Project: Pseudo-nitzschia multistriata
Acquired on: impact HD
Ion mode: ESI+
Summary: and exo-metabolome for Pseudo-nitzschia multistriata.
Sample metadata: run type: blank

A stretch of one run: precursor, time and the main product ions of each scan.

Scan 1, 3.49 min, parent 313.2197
313.2208 100
225.0186 12
107.0467 10
149.0276 8
137.0974 7
223.0419 7
137.0593 7
95.0449 7
98.9417 6
299.0455 6
109.0588 6
151.1180 6
111.0402 5
149.0982 5

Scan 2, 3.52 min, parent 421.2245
421.2261 100
146.9484 83
221.0307 58
362.2558 53
321.1295 49
363.2553 14
419.2633 13
133.0681 11
148.9898 11
203.0187 9
109.0612 9
147.0849 9
322.1338 8
257.2061 7

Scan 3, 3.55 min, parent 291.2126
291.2121 100
170.9841 81
136.9734 23
154.9864 23
172.9831 11
289.1409 10
120.9769 9
156.9897 8
152.9715 7
91.0099 6
171.9849 5
191.1161 5
188.9956 5
93.0269 5

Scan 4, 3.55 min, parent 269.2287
109.0611 100
123.0795 53
121.0631 48
98.9430 41
95.0426 38
107.0455 35
135.0821 29
151.1155 26
81.0240 23
83.0401 22
137.0959 21
191.1507 18
149.1003 18
93.0265 11

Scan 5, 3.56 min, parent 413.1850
413.1855 100
301.0516 87
411.0871 33
153.0181 27
302.0551 21
121.0613 8
303.0664 8
139.0406 7
149.9924 6
123.0775 5
167.1137 5
255.1181 5
411.1821 5
195.0095 4

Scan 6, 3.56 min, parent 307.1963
170.9843 100
154.9876 17
152.9728 16
136.9727 13
148.9891 11
120.9745 10
172.9837 7
171.9842 6
85.0213 6
239.0903 5
156.9776 5
305.1580 5
213.0301 5
193.0528 4

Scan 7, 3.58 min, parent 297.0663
283.0117 100
225.0244 60
266.9801 51
133.0664 42
285.0078 41
95.0465 40
109.0236 40
137.0607 39
231.8744 39
284.0108 36
270.8845 32
209.1653 29
237.0854 29
83.0055 29

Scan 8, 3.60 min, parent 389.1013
225.0200 100
223.0379 40
299.0466 27
167.0268 24
226.0218 19
300.0486 19
226.9976 17
224.0376 12
301.0421 11
148.9895 9
387.2362 8
227.0257 8
170.9817 7
109.0630 6

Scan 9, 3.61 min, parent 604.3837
177.0984 100
263.1448 65
207.0764 52
163.0443 24
219.1143 16
178.1019 13
264.1483 11
121.0271 9
208.0800 8
86.9995 6

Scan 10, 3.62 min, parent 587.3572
177.0984 100
207.0763 29
263.1442 25
121.0269 15
163.0446 13
178.1018 13
219.1140 8
86.9995 7
217.0984 7
264.1489 4
208.0798 4

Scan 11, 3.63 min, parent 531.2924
177.0981 100
121.0272 61
207.0758 39
163.0450 19
86.9990 13
219.1151 13
178.1018 10
263.1469 10
122.0308 6
208.0835 4
363.1677 4
161.0642 3

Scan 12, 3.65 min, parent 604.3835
177.0981 100
263.1450 71
207.0764 39
163.0446 25
219.1144 17
178.1030 13
217.0981 13
264.1487 13
86.9996 11
121.0268 10
208.0811 8

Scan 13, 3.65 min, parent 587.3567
177.0984 100
207.0768 32
263.1458 16
121.0269 14
178.1019 13
163.0433 11
217.0984 11
87.0002 8
558.0142 7
161.0271 6
264.1487 5
219.1124 3
189.0648 3

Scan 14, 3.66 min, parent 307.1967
170.9846 100
154.9865 28
171.9840 16
136.9738 13
239.0890 11
152.9726 10
156.9828 8
120.9739 7
137.9745 6
120.9888 6
123.0449 6
145.0675 6
138.9511 5
97.0598 4

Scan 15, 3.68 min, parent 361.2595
361.2586 100
359.2277 29
148.9882 19
98.9992 7
89.0168 6
123.0779 5
133.0508 5

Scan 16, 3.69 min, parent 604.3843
177.0985 100
263.1447 69
207.0764 56
163.0446 29
178.1027 16
264.1486 14
219.1133 13
121.0261 11
208.0799 10
86.9984 9
217.0957 7
161.0650 5
220.1186 4
123.0068 3

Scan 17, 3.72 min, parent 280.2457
95.0434 100
109.0609 49
83.0400 38
81.0234 34
107.0446 32
133.0648 31
93.0266 29
119.0460 27
91.0098 22
123.0790 20
121.0637 19
147.0833 19
105.0286 18
97.0590 18

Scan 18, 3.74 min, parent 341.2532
341.2553 100
133.0642 9
111.0406 8
127.0772 8
163.1177 6
149.0993 5

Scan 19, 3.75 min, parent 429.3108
413.2662 100
429.3115 65
414.2709 31
415.2600 13
196.9866 12
216.9775 12
228.9786 12
212.9814 11
154.9884 10
170.9857 10
246.9955 7
85.0198 6
111.0425 6
123.0808 5

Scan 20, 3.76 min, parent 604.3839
177.0985 100
263.1449 47
207.0760 43
163.0430 17
219.1148 13
264.1481 13
178.1014 12
121.0256 6
208.0807 6
123.0032 5
161.0660 4
217.0985 4
191.0779 3
277.1234 3

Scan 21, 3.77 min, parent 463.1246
299.0454 100
225.0197 73
223.0401 53
300.0455 27
301.0428 15
226.0205 15
284.9924 12
224.0406 11
281.0327 9
355.0584 9
167.0247 8
283.0134 8
227.0161 8
297.0661 6

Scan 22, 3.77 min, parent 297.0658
283.0130 100
266.9803 70
225.0195 43
284.0135 24
265.0006 15
267.9770 14
281.0322 13
285.0068 12
72.9996 12
268.9777 11
91.0153 10
226.0191 9
248.9685 6
227.0038 6

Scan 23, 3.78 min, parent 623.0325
623.0320 100
540.0024 77
477.9829 29
558.0145 23
475.9870 17
620.4455 14
455.9804 14
393.9598 14
415.9622 10
331.9405 10
413.9676 10
351.9482 9
619.4391 9
541.0080 8

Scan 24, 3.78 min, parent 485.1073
485.1102 100
301.0443 41
225.0223 40
197.0523 21
302.0470 20
227.0243 19
226.0208 18
299.0428 18
169.0221 16
224.0428 15
228.0175 15
179.0400 15
223.0422 14
300.0430 12

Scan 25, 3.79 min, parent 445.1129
443.3270 100
359.0207 7
91.0129 3
167.0240 3

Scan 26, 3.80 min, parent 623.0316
623.0318 100
540.0023 85
477.9841 35
558.0150 32
393.9605 20
475.9869 16
455.9802 14
413.9698 11
415.9629 11
541.0052 10
331.9404 8
351.9478 7
289.9260 6
457.9753 6

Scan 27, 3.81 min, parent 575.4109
575.4091 100
322.8997 20
478.8644 11
496.8682 11
435.8630 7
573.4054 7
437.8520 6
123.0063 5
419.8416 4
573.2977 4
137.0240 4
494.8711 3
281.8918 3
471.8600 3

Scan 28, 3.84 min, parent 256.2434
256.2428 100
102.0501 13
88.0315 8
167.0558 3
130.0862 3
116.0676 3
144.1031 3
95.0421 1
74.0115 1
96.0458 1
186.1566 1
93.0280 1
200.1747 1
121.0626 1

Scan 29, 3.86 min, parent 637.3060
581.2409 100
525.1766 38
393.0764 37
582.2452 33
337.0101 29
637.3052 26
526.1801 10
469.1108 8
635.1295 7
147.0834 7
394.0789 6
583.2485 5
239.0253 4

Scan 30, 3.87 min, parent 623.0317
623.0331 100
540.0042 88
477.9830 37
558.0140 31
393.9607 20
455.9782 17
475.9873 15
541.0085 13
413.9684 12
331.9386 12
415.9630 11
351.9463 7
478.9832 5
457.9753 5

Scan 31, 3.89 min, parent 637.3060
581.2411 100
337.0107 51
634.4581 39
525.1814 34
582.2454 33
393.0724 32
637.3033 24
526.1808 16
635.4614 9
170.9866 8
394.0835 8
635.1276 7
469.1104 6
338.0176 6

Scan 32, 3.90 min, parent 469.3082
469.3077 100
123.0049 6
88.0714 3
109.0601 3
212.9794 2
450.2307 2
178.0645 2
181.0598 2
99.0384 2
237.1274 2
242.1535 2
193.0569 2
154.9827 1
219.0712 1

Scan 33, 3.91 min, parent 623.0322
623.0317 100
540.0031 93
477.9847 31
558.0137 31
393.9604 20
475.9882 19
455.9802 18
415.9638 13
541.0052 13
413.9682 11
331.9396 9
457.9802 7
351.9480 7
478.9801 5

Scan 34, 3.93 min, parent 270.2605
270.2618 100
102.0497 20
88.0323 13
158.1207 11
189.0869 10
116.0661 9
130.0859 6
254.2324 5

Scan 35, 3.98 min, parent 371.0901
284.9923 100
299.0454 56
303.0044 33
268.9595 31
285.9934 24
266.9791 24
91.0134 20
167.0248 19
300.0466 18
283.0117 18
72.9991 17
286.9892 16
369.2879 9
301.0429 9

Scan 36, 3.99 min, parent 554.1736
299.0452 100
355.0576 96
223.0402 93
225.0201 68
284.9923 59
356.0587 36
300.0461 26
357.0559 19
224.0410 19
303.0047 16
285.9924 15
301.0437 15
371.0901 14
373.0709 12

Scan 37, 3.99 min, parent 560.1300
560.1290 100
358.0575 14
301.0438 12
302.0438 12
225.0375 11
357.0559 10
224.0413 9
223.0406 9
286.9893 9
227.0192 9
300.0452 8
226.0230 7
359.0546 6
356.0577 6

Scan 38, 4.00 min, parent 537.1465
355.0578 100
299.0454 68
284.9926 64
223.0399 60
225.0200 49
356.0583 28
357.0555 23
303.0050 21
300.0459 19
285.9920 19
91.0136 17
371.0904 14
72.9993 12
301.0427 12

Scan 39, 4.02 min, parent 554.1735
223.0402 100
299.0454 97
355.0589 82
225.0213 71
284.9926 56
356.0576 38
551.6284 36
357.0571 34
300.0459 24
285.9950 17
301.0428 17
371.0872 17
322.8998 16
286.9875 13

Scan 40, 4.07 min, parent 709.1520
709.1489 100
357.0558 13
355.0553 9
223.0374 7
299.0475 6
356.0552 6
358.0570 6
300.0428 6
301.0464 5
224.0422 5
707.4722 4
225.0364 4
431.0777 4
359.0138 3

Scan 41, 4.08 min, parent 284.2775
284.2775 100
102.0499 12
88.0318 5
116.0679 3
144.1037 2
121.0629 2
158.1225 2
186.1541 2
111.0412 1
172.1413 1
214.1885 1
74.0138 1
240.2464 1
83.0417 1

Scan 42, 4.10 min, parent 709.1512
709.1522 100
357.0563 12
356.0571 11
707.4821 10
355.0619 10
223.0407 8
300.0459 7
361.0140 7
301.0390 7
707.3788 7
224.0393 5
707.1977 5
284.9868 5
123.0050 5

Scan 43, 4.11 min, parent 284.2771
284.2760 100
102.0512 12
135.0810 7
88.0316 6
111.0415 4
200.1734 4
114.0532 4
100.0342 4
240.2507 4
130.0893 4
93.0255 3
121.0616 3
214.1895 3

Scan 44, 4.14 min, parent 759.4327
759.4330 100
185.0892 2
391.1996 2
167.0767 2
575.3190 2
756.4835 1
186.0922 1
370.2186 1
392.2007 1
369.2159 1
576.3262 1
168.0800 1

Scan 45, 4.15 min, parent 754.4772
185.0892 100
167.0760 60
369.2158 50
754.4778 38
143.0359 15
186.0928 12
370.2187 11
111.0407 9
351.2037 8
553.3351 6
203.1024 5
168.0792 5
327.1656 4
121.0637 3

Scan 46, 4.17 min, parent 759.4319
759.4310 100
391.2040 5
185.0894 5
184.0454 4
575.3132 4
123.0023 2
757.5023 2
327.1309 2
111.0403 2
133.0501 2
167.0762 1
375.2350 1
387.1871 1
193.0593 1

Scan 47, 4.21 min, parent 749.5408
749.5441 100
181.0568 8
251.1020 5
747.5596 5
195.0705 4
107.9265 4
295.1723 4
197.0486 4
329.1406 4
198.9494 3
489.2246 3
747.5183 3
445.3556 3

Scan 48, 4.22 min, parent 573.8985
494.8743 100
478.8647 74
437.8564 69
237.0894 58
435.8582 57
123.0042 56
571.4467 51
417.8478 44
496.8793 44
97.0227 40
320.9113 37
311.1339 34
197.0517 33
281.8924 33

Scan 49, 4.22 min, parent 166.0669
124.0497 100
83.0151 18
148.0537 11
107.0175 7
125.0490 5

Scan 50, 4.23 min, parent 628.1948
355.0576 100
299.0453 59
223.0399 51
284.9920 36
356.0583 33
359.0164 31
225.0200 29
371.0901 21
357.0556 19
300.0466 16
224.0408 11
167.0249 10
373.0730 10
285.9921 10

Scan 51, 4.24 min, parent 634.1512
634.1514 100
357.0561 22
358.0568 16
356.0584 11
301.0427 11
223.0398 10
225.0349 9
286.9902 8
300.0453 8
361.0153 7
359.0545 7
299.0458 7
224.0414 7
355.0576 6

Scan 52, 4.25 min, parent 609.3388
355.0583 100
609.3397 51
284.9925 49
223.0397 42
359.0168 31
607.2921 30
299.0457 29
371.0902 28
356.0589 24
225.0198 20
303.0034 15
167.0253 15
373.0699 11
357.0546 11

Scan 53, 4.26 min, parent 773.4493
773.4490 100
185.0892 2
167.0765 1
391.1995 1
589.3329 1
405.2154 1
770.4998 1
186.0926 1
370.2198 1
575.3181 1
199.1062 1
168.0804 1

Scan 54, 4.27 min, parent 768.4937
185.0894 100
167.0764 57
768.4941 57
369.2165 42
199.1070 32
181.0938 20
383.2326 16
143.0361 15
186.0931 11
111.0407 9
370.2193 9
351.2049 7
125.0589 6
168.0798 6

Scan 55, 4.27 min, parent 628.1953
355.0581 100
299.0453 77
223.0401 61
284.9927 44
359.0168 38
356.0589 34
225.0206 33
357.0552 21
371.0899 21
303.0046 18
167.0242 16
300.0453 16
373.0714 14
301.0445 12

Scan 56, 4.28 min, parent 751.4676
167.0764 100
185.0896 80
369.2173 46
181.0935 36
143.0378 29
199.1058 28
749.4113 21
168.0800 20
111.0415 17
186.0927 14
163.0832 13
749.5335 10
125.0590 9
125.0202 8

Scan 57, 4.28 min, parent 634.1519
634.1499 100
358.0552 24
225.0401 22
123.0070 20
357.0508 16
356.0613 15
225.0211 14
362.0086 13
359.0505 13
305.9942 12
301.0422 11
286.9907 11
631.4765 10
632.4774 10

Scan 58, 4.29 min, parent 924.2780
355.0577 100
371.0909 49
299.0452 48
359.0165 44
356.0584 33
429.0812 30
223.0399 19
357.0557 18
284.9922 17
373.0750 16
372.0907 15
360.0176 14
445.1131 14
430.0834 13

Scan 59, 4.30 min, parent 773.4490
773.4495 100
185.0892 2
405.2199 1
770.5054 1
355.0577 1
589.3381 1
299.0457 1
167.0773 1
771.4943 1
186.0920 1
168.0820 1
223.0404 1
391.1973 1
207.0709 1

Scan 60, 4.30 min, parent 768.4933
185.0897 100
167.0766 61
768.4943 46
369.2170 35
199.1067 27
181.0936 16
383.2333 14
143.0353 11
111.0409 11
186.0922 11
370.2212 9
384.2326 7
168.0823 6
200.1107 6
